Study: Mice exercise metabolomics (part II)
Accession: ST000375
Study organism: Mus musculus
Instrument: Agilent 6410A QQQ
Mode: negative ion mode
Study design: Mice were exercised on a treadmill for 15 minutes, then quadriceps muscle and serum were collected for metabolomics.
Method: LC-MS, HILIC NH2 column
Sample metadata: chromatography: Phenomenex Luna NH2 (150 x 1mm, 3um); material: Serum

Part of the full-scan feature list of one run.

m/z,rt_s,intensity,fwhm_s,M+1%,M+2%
257.926,1236,1.3e3,22,-,-
234.925,1237,3.2e3,99,-,-
209.936,1239,1.8e3,25,-,-
547.156,1239,1.7e3,6,-,-
547.152,1240,2.1e3,6,21,-
287.914,1241,2.2e3,47,-,-
325.021,1241,1.4e3,33,-,-
503.278,1241,1.2e3,78,-,-
274.883,1241,8.6e2,28,-,-
313.909,1242,9.3e2,27,-,-
426.024,1243,2.1e3,14,-,-
219.847,1243,1.0e3,37,-,-
489.281,1246,9.4e2,57,-,-
338.899,1246,9.3e2,40,-,-
191.021,1247,3.2e3,30,-,-
364.891,1247,2.9e3,141,-,-
257.820,1247,1.3e3,78,-,-
259.923,1247,1.0e3,26,-,-
285.100,1248,1.1e3,4,-,-
366.889,1249,1.6e3,47,-,-
297.825,1249,1.2e3,35,-,-
155.950,1251,1.1e3,78,-,-
290.910,1251,9.5e2,52,-,-
442.866,1251,8.2e2,9,-,-
136.939,1252,2.4e3,25,-,-
211.933,1254,1.2e3,34,-,-
132.942,1256,1.3e3,7,-,-
365.891,1256,9.0e2,43,-,-
332.919,1256,8.9e2,20,-,-
209.938,1259,1.8e3,9,-,-
268.902,1259,1.0e3,83,-,-
292.894,1260,2.6e3,40,-,-
173.960,1260,1.6e3,26,-,-
157.125,1260,1.4e3,8,-,-
710.267,1260,1.3e3,12,62,-
261.061,1260,1.0e3,13,-,-
283.268,1261,1.8e3,12,-,-
233.928,1262,3.8e3,27,-,-
247.044,1262,3.5e3,78,-,-
174.955,1263,2.4e3,40,-,-
196.906,1264,1.5e3,42,-,-
132.937,1264,1.0e3,8,-,-
199.807,1265,9.6e2,19,-,-
156.944,1266,8.2e2,17,-,-
157.128,1269,1.2e3,7,-,-
289.912,1270,1.0e3,53,-,-
257.927,1271,1.5e3,36,-,-
311.916,1271,1.2e3,6,-,-
310.904,1273,2.3e3,60,-,-
194.910,1274,1.5e3,26,-,-
297.824,1274,1.4e3,23,-,-
312.910,1275,3.0e3,20,-,-
299.822,1275,1.0e3,74,-,-
198.958,1275,8.7e2,21,-,-
274.884,1275,8.5e2,13,-,-
285.100,1275,8.4e2,15,-,-
325.019,1276,1.1e3,16,-,-
272.886,1276,1.0e3,42,-,-
290.909,1276,8.4e2,13,-,-
337.898,1277,1.2e3,16,-,-
335.904,1278,1.4e3,65,-,-
193.057,1281,8.2e2,14,-,-
299.825,1282,9.1e2,14,-,-
260.923,1282,8.1e2,10,-,-
197.810,1283,2.3e3,89,-,-
366.888,1283,1.8e3,32,-,-
176.047,1283,1.2e3,86,-,-
442.868,1283,8.3e2,32,-,-
287.915,1284,2.1e3,19,-,-
115.078,1285,8.1e2,18,-,-
196.904,1286,1.1e3,8,-,-
176.050,1287,1.4e3,17,-,-
191.021,1288,2.6e3,46,-,-
209.935,1289,1.7e3,34,-,-
194.910,1289,1.6e3,44,-,-
261.057,1289,1.1e3,34,-,-
285.105,1289,8.5e2,8,-,-
433.298,1289,8.3e2,69,-,-
214.921,1290,1.7e3,14,-,-
337.904,1290,1.7e3,20,-,-
233.927,1292,3.6e3,48,-,-
290.908,1292,9.6e2,44,-,-
474.842,1292,8.7e2,10,33,-
558.066,1293,1.3e3,171,-,-
116.966,1293,9.5e2,14,-,-
306.079,1294,2.5e3,49,-,-
174.955,1294,2.5e3,27,-,-
257.929,1295,1.5e3,17,-,-
272.886,1295,1.0e3,15,-,-
338.899,1295,9.9e2,46,-,-
208.075,1295,8.3e2,22,-,-
255.236,1296,3.1e3,43,-,-
505.993,1296,2.3e3,9,-,-
314.905,1296,1.5e3,24,-,-
503.279,1296,8.8e2,32,-,-
505.989,1297,2.4e3,11,-,-
173.961,1298,2.2e3,25,-,-
132.939,1298,1.1e3,68,-,-
234.925,1300,3.2e3,52,-,-
136.939,1301,2.5e3,76,-,-
287.913,1301,2.1e3,22,-,-
260.921,1301,1.1e3,21,-,-
196.908,1302,1.5e3,55,-,-
160.844,1303,1.5e3,18,-,-
487.288,1303,1.3e3,22,-,-
332.919,1303,1.1e3,51,-,-
219.847,1303,9.1e2,72,-,-
372.972,1303,9.1e2,35,-,-
249.039,1304,1.4e3,51,-,-
259.923,1305,1.1e3,19,-,-
198.957,1306,9.2e2,19,-,-
156.950,1308,9.4e2,18,-,-
289.911,1309,1.2e3,34,-,-
171.142,1309,8.6e2,23,-,-
314.908,1310,1.5e3,93,-,-
199.807,1311,8.9e2,8,-,-
287.918,1312,1.7e3,8,-,-
214.917,1313,1.6e3,19,-,-
311.910,1313,1.3e3,51,-,-
310.904,1314,2.0e3,34,-,-
503.280,1314,9.1e2,64,41,49
209.938,1315,1.5e3,16,-,-
272.886,1315,1.3e3,28,-,-
372.978,1316,1.1e3,9,-,-
268.904,1317,8.1e2,31,-,-
292.900,1318,2.5e3,10,-,-
194.915,1318,1.2e3,9,-,-
311.915,1318,1.1e3,9,-,-
174.958,1319,2.2e3,33,-,-
285.104,1319,9.5e2,17,-,-
211.934,1319,8.4e2,11,-,-
306.082,1320,2.1e3,16,25,-
214.919,1320,1.8e3,5,-,-
366.893,1320,1.4e3,21,-,-
196.914,1320,1.0e3,10,-,-
155.954,1320,9.6e2,10,-,-
233.931,1321,3.0e3,9,-,-
255.241,1321,3.0e3,10,-,-
335.905,1321,1.4e3,51,-,-
160.849,1321,1.3e3,9,-,-
199.810,1321,1.0e3,26,-,-
325.023,1321,9.4e2,65,-,-
292.894,1322,2.9e3,65,24,-
173.960,1322,1.9e3,22,-,-
297.829,1322,1.0e3,8,-,-
197.815,1323,1.5e3,9,-,-
257.824,1325,1.2e3,37,-,-
191.023,1327,1.8e3,9,-,-
274.881,1327,8.2e2,10,-,-
174.955,1328,2.1e3,12,-,-
306.078,1328,2.0e3,6,-,-
176.046,1328,1.0e3,6,-,-
489.277,1328,8.3e2,32,-,-
255.825,1329,1.4e3,101,-,-
195.811,1329,1.2e3,7,-,-
276.934,1329,9.2e2,36,-,-
347.044,1330,1.1e3,28,-,-
248.975,1330,1.1e3,7,-,-
155.947,1330,9.7e2,7,-,-
289.911,1330,9.0e2,4,-,-
283.267,1331,1.9e3,128,-,-
257.928,1331,1.8e3,32,-,-
119.034,1332,1.5e3,15,-,-
338.896,1332,9.9e2,8,-,-
196.905,1333,1.2e3,7,-,-
314.907,1334,1.6e3,17,-,-
337.900,1334,1.5e3,47,-,-
199.806,1334,9.1e2,7,-,-
209.940,1335,1.7e3,9,-,-
313.911,1335,1.3e3,56,-,-
255.828,1335,1.1e3,11,-,-
487.284,1335,1.1e3,16,-,-
261.060,1335,9.1e2,28,-,-
310.902,1336,1.8e3,34,-,-
191.022,1336,1.6e3,51,-,-
196.909,1336,1.4e3,11,-,-
370.870,1336,9.9e2,14,-,-
330.923,1337,2.1e3,12,-,-
310.907,1337,1.8e3,22,-,-
314.913,1338,1.4e3,8,-,-
487.289,1338,1.1e3,10,-,-
474.846,1338,9.5e2,39,-,-
260.924,1338,9.4e2,10,-,-
259.923,1339,1.3e3,15,-,-
233.927,1340,3.3e3,39,-,-
136.942,1340,2.7e3,12,-,-
338.901,1340,1.2e3,42,-,-
176.051,1340,1.2e3,12,-,-
299.825,1340,9.7e2,12,-,-
162.845,1341,1.3e3,12,-,-
372.973,1341,1.1e3,19,-,-
292.892,1342,2.4e3,7,-,-
289.909,1342,1.1e3,5,-,-
233.926,1344,3.0e3,8,-,-
174.955,1345,2.2e3,6,-,-
173.960,1345,1.8e3,23,-,-
116.963,1345,1.0e3,10,-,-
337.899,1346,1.4e3,12,-,-
155.948,1346,8.6e2,12,-,-
214.918,1347,1.6e3,56,-,-
156.947,1347,8.6e2,8,-,-
285.099,1348,8.9e2,8,-,-
199.806,1348,8.1e2,13,-,-
366.890,1349,1.3e3,48,-,-
332.917,1349,1.2e3,26,-,-
312.908,1350,3.4e3,28,-,-
487.280,1350,8.5e2,7,-,-
257.925,1351,1.7e3,17,-,-
247.046,1352,3.0e3,23,-,-
174.957,1352,2.3e3,32,-,-
272.888,1352,1.1e3,8,-,-
276.936,1352,1.0e3,22,-,-
260.925,1352,9.7e2,26,-,-
331.923,1352,8.5e2,52,-,-
287.914,1353,2.0e3,54,-,-
257.819,1354,9.3e2,11,-,-
474.839,1354,9.2e2,13,-,-
274.880,1354,9.0e2,13,-,-
331.920,1355,9.2e2,28,-,-
403.077,1355,8.6e2,7,-,-
173.961,1356,2.5e3,30,-,-
380.910,1356,8.6e2,29,-,-
257.824,1358,1.1e3,8,-,-
209.937,1360,1.6e3,32,-,-
160.845,1360,1.3e3,66,-,-
325.017,1360,8.1e2,11,-,-
397.867,1361,1.0e3,63,-,-
487.286,1361,9.6e2,20,-,-
806.988,1361,8.4e2,62,-,-
160.847,1362,1.2e3,7,-,-
395.872,1362,8.8e2,11,-,-
292.895,1363,2.6e3,34,-,-
162.842,1363,1.2e3,52,-,-
306.081,1364,2.1e3,25,-,-
198.957,1364,1.1e3,32,-,-
186.976,1364,1.0e3,13,-,-
199.807,1364,8.1e2,19,-,-
116.965,1365,8.7e2,32,-,-
338.899,1366,1.3e3,36,-,-
414.876,1366,8.4e2,34,-,-
255.236,1367,3.4e3,63,-,-
314.906,1367,1.7e3,30,-,-
474.846,1367,1.2e3,36,-,-
136.940,1368,2.8e3,48,-,-
233.929,1369,3.2e3,13,-,-
366.895,1369,1.1e3,5,-,-
132.939,1369,1.0e3,37,-,-
230.920,1370,1.0e3,18,-,-
518.851,1371,8.9e2,45,-,-
285.099,1373,9.6e2,20,-,-
312.911,1374,3.9e3,33,-,-
1040.040,1375,8.7e2,27,-,-
249.036,1376,1.2e3,8,-,-
274.885,1376,1.1e3,28,-,-
208.076,1376,8.1e2,22,-,-
306.078,1377,2.2e3,8,-,-
247.043,1378,2.7e3,8,-,-
257.926,1378,2.0e3,8,-,-
247.048,1380,2.6e3,10,-,-
209.940,1380,1.4e3,22,-,-
191.027,1380,1.2e3,9,-,-
195.816,1380,1.1e3,22,-,-
335.905,1381,1.8e3,60,-,-
332.918,1381,1.3e3,33,-,-
157.126,1383,1.3e3,118,-,-
276.936,1383,1.0e3,16,-,-
414.878,1384,8.9e2,33,-,-
211.933,1385,9.2e2,17,-,-
364.892,1386,2.4e3,80,21,-
314.907,1386,1.7e3,22,-,-
234.925,1387,3.1e3,22,-,-
247.044,1389,2.5e3,8,-,-
313.909,1389,1.1e3,11,-,-
518.850,1389,9.4e2,43,-,-
119.036,1390,2.0e3,152,-,-
197.812,1390,1.9e3,33,-,-
214.917,1390,1.5e3,11,-,-
194.909,1390,1.3e3,16,-,-
195.812,1390,1.1e3,8,-,-
347.044,1390,8.4e2,15,-,-
314.911,1391,1.9e3,30,-,-
366.889,1391,1.3e3,21,-,-
261.061,1391,1.0e3,36,-,-
173.960,1392,2.0e3,9,-,-
191.023,1392,1.5e3,13,-,-
272.885,1392,1.3e3,9,-,-
155.950,1392,1.2e3,14,-,-
487.279,1392,8.6e2,5,-,-
276.932,1392,8.2e2,10,-,-
257.928,1393,1.7e3,9,-,-
196.906,1393,1.3e3,64,-,-
297.825,1393,1.3e3,72,-,-
285.103,1393,9.9e2,12,-,-
257.822,1393,9.5e2,12,-,-
290.912,1393,9.4e2,19,-,-
186.976,1393,9.0e2,12,-,-
162.842,1394,1.1e3,18,-,-
370.871,1394,8.5e2,54,-,-
292.897,1395,2.5e3,11,-,-
352.861,1395,8.9e2,43,-,-
332.920,1397,1.4e3,35,-,-
176.051,1397,1.0e3,8,-,-
260.923,1398,1.3e3,18,-,-
439.879,1399,8.4e2,13,-,-
214.920,1400,1.5e3,12,-,-
289.914,1400,9.6e2,57,-,-
299.823,1400,9.3e2,58,-,-
332.916,1401,1.2e3,14,-,-
257.930,1402,1.8e3,14,-,-
196.911,1402,1.2e3,14,-,-
442.871,1402,8.5e2,59,-,-
143.113,1402,8.2e2,9,-,-
233.928,1403,3.3e3,20,-,-
176.047,1404,1.1e3,8,-,-
173.959,1405,2.3e3,9,-,-
260.919,1405,1.7e3,4,-,-
191.023,1405,1.6e3,4,-,-
311.913,1405,1.5e3,33,-,-
155.948,1405,1.1e3,6,-,-
297.823,1405,1.0e3,8,-,-
199.808,1405,8.8e2,32,-,-
132.940,1406,9.2e2,45,-,-
270.893,1406,8.0e2,14,-,-
247.050,1408,2.5e3,8,15,-
285.102,1409,8.7e2,8,-,-
380.910,1409,8.2e2,8,-,-
274.886,1411,1.0e3,11,-,-
174.957,1412,2.6e3,57,-,-
272.888,1412,1.3e3,23,-,-
195.812,1412,1.1e3,10,-,-
191.023,1413,1.2e3,13,-,-
397.866,1413,9.2e2,5,-,-
208.077,1413,8.8e2,12,-,-
287.916,1414,1.9e3,6,-,-
283.268,1414,1.3e3,6,-,-
297.827,1414,1.1e3,20,-,-
194.911,1415,1.2e3,6,-,-
160.847,1415,1.2e3,18,-,-
233.930,1416,2.8e3,14,-,-
198.960,1416,1.1e3,27,-,-
335.909,1417,1.7e3,4,-,-
248.979,1417,1.2e3,15,-,-
1040.038,1417,8.8e2,44,-,-
230.921,1417,8.8e2,20,-,-
306.080,1418,1.9e3,16,-,-
414.880,1418,8.1e2,12,-,-
257.929,1419,1.9e3,18,-,-
276.938,1419,1.2e3,14,-,-
257.825,1419,1.0e3,14,-,-
518.856,1419,9.9e2,18,-,-
247.045,1420,3.0e3,32,-,-
337.902,1420,2.0e3,74,-,-
176.050,1420,1.3e3,24,-,-
156.949,1420,1.2e3,19,-,-
173.961,1421,2.3e3,48,-,-
331.923,1421,9.2e2,24,-,-
299.821,1422,8.6e2,36,-,-
234.925,1423,3.0e3,14,-,-
397.870,1423,1.1e3,10,-,-
119.033,1424,1.5e3,11,-,-
257.821,1424,1.2e3,19,-,-
260.922,1425,1.2e3,7,-,-
157.125,1425,1.1e3,48,-,-
500.841,1425,8.4e2,24,-,-
191.025,1426,1.2e3,6,-,-
274.885,1426,1.2e3,12,-,-
313.912,1427,1.4e3,49,-,-
338.900,1427,1.3e3,26,-,-
366.892,1427,1.2e3,37,-,-
255.826,1427,8.6e2,16,-,-
195.814,1428,1.4e3,40,-,-
395.871,1428,1.0e3,88,-,-
194.911,1428,9.7e2,7,-,-
233.927,1429,3.1e3,37,-,-
214.916,1429,1.5e3,16,-,-
261.062,1429,1.1e3,16,-,-
289.911,1429,1.0e3,28,-,-
370.870,1429,8.7e2,39,-,-
274.881,1430,9.1e2,14,-,-
332.917,1431,1.2e3,17,-,-
59.017,1431,1.1e3,49,-,-
255.822,1431,9.2e2,7,-,-
337.898,1432,1.9e3,16,-,-
143.110,1432,8.2e2,30,-,-
255.235,1433,2.8e3,29,-,-
197.808,1435,1.6e3,14,-,-
366.889,1435,1.2e3,20,-,-
276.934,1435,1.2e3,33,-,-
260.922,1435,1.1e3,26,-,-
285.099,1435,9.9e2,21,-,-
310.903,1436,1.8e3,18,-,-
474.846,1436,1.6e3,62,-,-
196.908,1436,1.2e3,43,-,-
338.897,1438,1.5e3,17,-,-
198.958,1438,1.1e3,39,-,-
332.920,1439,1.6e3,22,-,-
352.865,1439,1.1e3,20,-,-
337.901,1440,1.8e3,21,-,-
214.918,1440,1.6e3,21,-,-
176.047,1440,1.5e3,17,-,-
